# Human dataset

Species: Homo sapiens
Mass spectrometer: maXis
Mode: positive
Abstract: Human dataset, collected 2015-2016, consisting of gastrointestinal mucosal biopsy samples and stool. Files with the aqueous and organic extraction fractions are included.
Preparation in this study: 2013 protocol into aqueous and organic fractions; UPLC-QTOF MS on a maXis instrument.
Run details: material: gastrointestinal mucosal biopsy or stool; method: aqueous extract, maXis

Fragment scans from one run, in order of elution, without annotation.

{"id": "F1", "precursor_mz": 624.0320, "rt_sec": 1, "ions": [[269.936,1],[289.941,1],[331.954,2],[333.949,1],[351.960,2],[353.951,1],[393.969,3],[413.976,2],[415.971,2],[455.987,3],[475.992,3],[477.987,6],[540.005,12],[541.007,2],[558.016,5],[622.028,100],[624.034,3]]}

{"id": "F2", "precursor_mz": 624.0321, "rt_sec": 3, "ions": [[289.942,1],[331.952,2],[351.960,1],[393.970,3],[413.977,2],[415.970,2],[455.987,2],[475.993,3],[477.988,5],[540.005,12],[541.005,2],[558.017,4],[622.028,100],[624.032,3]]}

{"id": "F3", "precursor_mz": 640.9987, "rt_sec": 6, "ions": [[288.912,12],[289.945,19],[338.008,12],[348.844,13],[370.809,13],[371.791,11],[391.994,13],[395.968,11],[455.992,16],[477.991,11],[505.912,12],[518.014,31],[535.644,14],[539.999,15],[559.756,13],[561.990,17],[582.014,19],[593.386,12],[597.940,11],[598.974,11],[602.020,100],[603.025,15]]}

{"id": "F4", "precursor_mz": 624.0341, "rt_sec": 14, "ions": [[331.954,2],[393.970,3],[413.977,2],[415.972,2],[455.989,3],[457.985,1],[475.992,3],[477.989,5],[540.006,13],[541.010,2],[558.017,4],[622.029,100],[624.036,3]]}

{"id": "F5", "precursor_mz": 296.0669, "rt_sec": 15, "ions": [[90.972,9],[104.079,9],[104.106,100],[114.892,9],[137.071,11],[148.030,11],[156.080,9],[165.087,9],[166.068,10],[168.964,35],[169.983,12],[170.982,9],[180.081,10],[184.072,17],[193.104,11],[233.035,10],[236.991,38],[238.994,9],[239.109,11],[249.041,9],[250.016,10],[296.063,21]]}

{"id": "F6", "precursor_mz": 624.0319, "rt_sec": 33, "ions": [[269.937,1],[331.952,2],[351.960,2],[393.971,3],[413.977,3],[415.970,2],[455.986,3],[457.978,1],[475.993,3],[477.990,5],[540.006,11],[541.008,3],[558.013,4],[622.029,100],[624.030,3]]}

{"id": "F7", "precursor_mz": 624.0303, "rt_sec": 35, "ions": [[331.952,2],[393.967,2],[413.975,2],[415.972,3],[455.985,2],[475.992,2],[477.987,5],[540.005,13],[541.011,2],[558.013,4],[622.028,100],[624.030,3]]}

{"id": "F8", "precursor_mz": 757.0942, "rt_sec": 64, "ions": [[136.072,51],[137.075,8],[140.067,10],[321.166,9],[371.343,12],[387.038,8],[389.921,10],[408.872,9],[466.784,7],[470.951,7],[475.979,7],[518.856,7],[539.993,8],[558.011,8],[571.843,8],[607.785,7],[622.025,9],[644.008,100],[645.014,43],[646.011,9],[671.081,8],[731.911,8]]}

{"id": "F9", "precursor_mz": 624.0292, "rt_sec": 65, "ions": [[331.952,1],[351.959,1],[393.971,3],[413.975,2],[415.971,2],[455.989,3],[457.983,1],[475.992,3],[477.988,5],[540.004,14],[541.008,2],[558.013,4],[622.029,100],[624.033,2]]}

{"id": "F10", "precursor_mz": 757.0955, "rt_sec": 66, "ions": [[123.059,10],[136.073,21],[302.928,9],[313.719,8],[337.705,9],[414.866,8],[417.875,9],[551.837,9],[564.764,10],[621.491,9],[621.740,9],[622.016,9],[625.303,9],[629.555,13],[643.842,10],[644.008,100],[645.021,16],[646.032,17],[651.561,8],[686.955,8],[715.977,8],[731.929,8]]}

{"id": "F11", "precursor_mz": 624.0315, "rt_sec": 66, "ions": [[331.953,1],[351.960,1],[393.968,3],[413.975,2],[415.971,2],[455.987,3],[457.980,1],[475.992,3],[477.987,5],[540.005,13],[541.005,2],[558.014,4],[622.029,100],[624.032,3]]}

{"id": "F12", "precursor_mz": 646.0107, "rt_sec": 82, "ions": [[250.925,6],[367.399,6],[408.876,9],[424.406,8],[459.967,7],[468.789,7],[488.091,6],[491.712,8],[517.999,8],[526.591,6],[527.857,9],[539.040,8],[540.011,8],[541.784,6],[559.069,7],[560.303,7],[583.042,10],[590.873,7],[594.376,6],[602.016,7],[622.032,7],[644.008,100]]}

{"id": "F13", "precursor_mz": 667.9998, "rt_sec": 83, "ions": [[254.929,4],[258.900,5],[331.947,5],[333.941,4],[340.233,8],[349.956,4],[387.057,5],[415.068,4],[432.405,4],[443.983,4],[455.992,5],[463.508,4],[477.997,5],[512.501,5],[540.001,12],[540.062,4],[544.437,4],[562.599,4],[596.955,5],[622.026,100],[623.030,17],[624.037,5]]}

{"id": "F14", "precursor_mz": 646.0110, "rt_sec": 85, "ions": [[185.944,10],[216.925,11],[227.963,11],[307.043,11],[309.150,11],[323.116,12],[328.378,11],[355.012,10],[360.051,12],[396.373,13],[443.874,10],[458.773,10],[466.298,11],[482.849,11],[505.398,12],[515.086,11],[515.461,11],[557.212,10],[560.892,11],[605.182,11],[622.002,19],[644.009,100]]}

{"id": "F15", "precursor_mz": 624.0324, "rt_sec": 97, "ions": [[331.953,2],[351.962,1],[393.970,3],[413.976,2],[415.971,2],[455.986,3],[457.979,1],[475.993,4],[477.987,5],[540.005,13],[541.005,3],[558.016,4],[622.029,100],[624.031,3]]}

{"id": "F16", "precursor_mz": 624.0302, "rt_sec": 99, "ions": [[331.953,2],[351.958,1],[393.970,3],[413.975,2],[415.971,2],[455.988,3],[457.984,1],[475.992,3],[477.988,5],[540.005,12],[541.006,2],[558.017,4],[622.029,100],[624.033,3]]}

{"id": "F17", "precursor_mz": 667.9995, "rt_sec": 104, "ions": [[331.950,4],[333.945,3],[357.205,4],[359.134,3],[393.958,4],[414.003,4],[433.814,4],[434.971,4],[477.980,3],[478.987,4],[500.048,4],[504.187,3],[540.002,11],[541.013,4],[558.017,8],[563.686,4],[581.041,3],[602.010,4],[609.081,3],[621.104,4],[622.022,100],[623.033,21]]}

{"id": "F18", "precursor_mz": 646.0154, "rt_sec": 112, "ions": [[189.002,9],[264.872,8],[301.931,10],[329.822,8],[336.090,8],[343.187,8],[358.919,8],[378.890,9],[425.871,9],[428.244,9],[439.828,8],[459.204,9],[474.711,8],[481.863,9],[483.520,10],[486.478,8],[561.245,8],[570.953,11],[573.266,8],[602.019,10],[644.008,100],[644.118,12]]}

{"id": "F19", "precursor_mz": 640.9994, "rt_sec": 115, "ions": [[99.019,19],[147.003,18],[180.982,24],[245.934,19],[302.045,22],[320.894,22],[335.157,19],[352.018,21],[355.380,21],[377.976,21],[384.965,21],[386.858,19],[456.011,20],[484.474,21],[491.849,21],[503.124,19],[540.004,20],[573.028,19],[582.014,23],[602.024,100],[603.021,32],[640.994,19]]}

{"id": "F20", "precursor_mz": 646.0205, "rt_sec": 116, "ions": [[145.100,9],[266.923,8],[267.870,9],[323.220,9],[337.131,11],[374.833,9],[407.822,8],[433.449,11],[452.321,10],[454.244,14],[472.178,9],[479.010,9],[484.882,9],[516.103,9],[522.998,11],[525.299,9],[540.206,10],[552.145,11],[622.131,8],[641.027,10],[644.010,100],[646.028,8]]}

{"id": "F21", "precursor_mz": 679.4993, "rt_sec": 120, "ions": [[152.052,8],[153.062,7],[247.898,7],[285.815,9],[311.158,9],[331.947,7],[337.175,7],[415.953,10],[415.981,8],[423.099,9],[440.689,8],[494.916,8],[505.470,8],[507.678,7],[523.321,9],[534.917,8],[541.011,8],[546.370,7],[563.194,8],[602.020,11],[622.029,100],[623.035,14]]}

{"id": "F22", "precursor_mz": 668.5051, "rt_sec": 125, "ions": [[284.119,5],[312.919,4],[340.913,6],[348.257,7],[351.962,5],[422.792,4],[434.320,4],[436.862,5],[455.994,4],[477.996,7],[540.006,18],[545.227,6],[558.018,8],[578.017,6],[586.498,4],[598.756,5],[621.923,4],[621.960,4],[622.029,100],[623.026,27],[649.008,5],[658.008,5]]}

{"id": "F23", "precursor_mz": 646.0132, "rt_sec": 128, "ions": [[109.925,9],[298.077,8],[347.396,8],[353.117,10],[388.135,9],[409.874,8],[452.761,8],[473.255,9],[476.808,10],[481.740,11],[491.323,8],[498.967,8],[502.490,8],[511.681,8],[512.875,8],[537.743,8],[546.775,9],[554.734,8],[603.068,8],[622.027,7],[639.043,12],[644.009,100]]}

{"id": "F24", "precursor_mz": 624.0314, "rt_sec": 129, "ions": [[269.934,1],[289.940,1],[331.952,2],[351.958,1],[393.970,3],[413.978,2],[415.970,2],[455.988,3],[475.992,3],[477.988,4],[478.983,1],[540.005,12],[541.006,1],[558.016,4],[622.028,100],[624.035,3]]}

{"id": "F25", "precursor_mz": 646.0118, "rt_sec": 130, "ions": [[132.097,10],[290.983,8],[295.927,9],[304.940,9],[309.157,8],[313.733,8],[333.403,12],[356.220,10],[386.881,11],[459.460,8],[488.170,8],[499.132,9],[517.438,8],[524.948,10],[526.879,10],[532.003,9],[551.453,9],[577.080,10],[602.013,17],[612.459,10],[644.008,100],[644.362,10]]}

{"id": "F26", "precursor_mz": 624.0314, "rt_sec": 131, "ions": [[289.943,1],[331.954,2],[351.958,1],[393.969,2],[413.976,2],[415.971,2],[455.986,3],[457.983,1],[475.992,3],[477.987,5],[540.005,12],[541.008,2],[558.015,4],[622.028,100],[624.031,2]]}

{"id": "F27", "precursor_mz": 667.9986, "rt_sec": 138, "ions": [[136.061,3],[252.903,5],[335.157,3],[373.955,4],[415.975,4],[439.320,4],[455.994,4],[456.151,4],[477.987,14],[501.968,3],[508.167,4],[522.098,4],[531.778,4],[540.006,7],[542.651,3],[543.824,4],[559.003,4],[622.029,100],[622.132,4],[623.020,15],[624.036,5],[658.029,6]]}

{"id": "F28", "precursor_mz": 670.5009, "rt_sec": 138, "ions": [[321.212,9],[367.682,10],[403.921,10],[405.026,14],[418.991,9],[421.659,9],[440.279,10],[454.033,10],[455.990,9],[458.812,12],[484.483,9],[498.878,9],[499.074,10],[519.992,14],[540.005,14],[541.127,9],[555.536,11],[602.011,20],[612.159,10],[622.026,100],[623.022,52],[650.667,9]]}

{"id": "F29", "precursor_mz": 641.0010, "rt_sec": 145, "ions": [[125.995,11],[136.070,11],[171.002,13],[184.969,12],[186.966,12],[287.953,11],[338.005,13],[404.097,12],[412.975,11],[423.386,12],[466.062,11],[502.001,17],[510.836,12],[518.005,13],[520.516,11],[542.000,16],[555.048,11],[562.018,16],[582.015,17],[602.017,100],[603.022,22],[622.035,12]]}

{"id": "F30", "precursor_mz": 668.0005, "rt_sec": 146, "ions": [[122.995,6],[214.111,5],[215.155,6],[217.004,6],[291.945,5],[327.964,6],[331.955,6],[388.868,5],[399.947,5],[414.947,6],[427.931,5],[455.982,6],[459.951,5],[477.993,6],[478.966,5],[520.026,5],[540.004,11],[541.006,5],[602.036,8],[622.028,100],[623.016,24],[655.285,6]]}
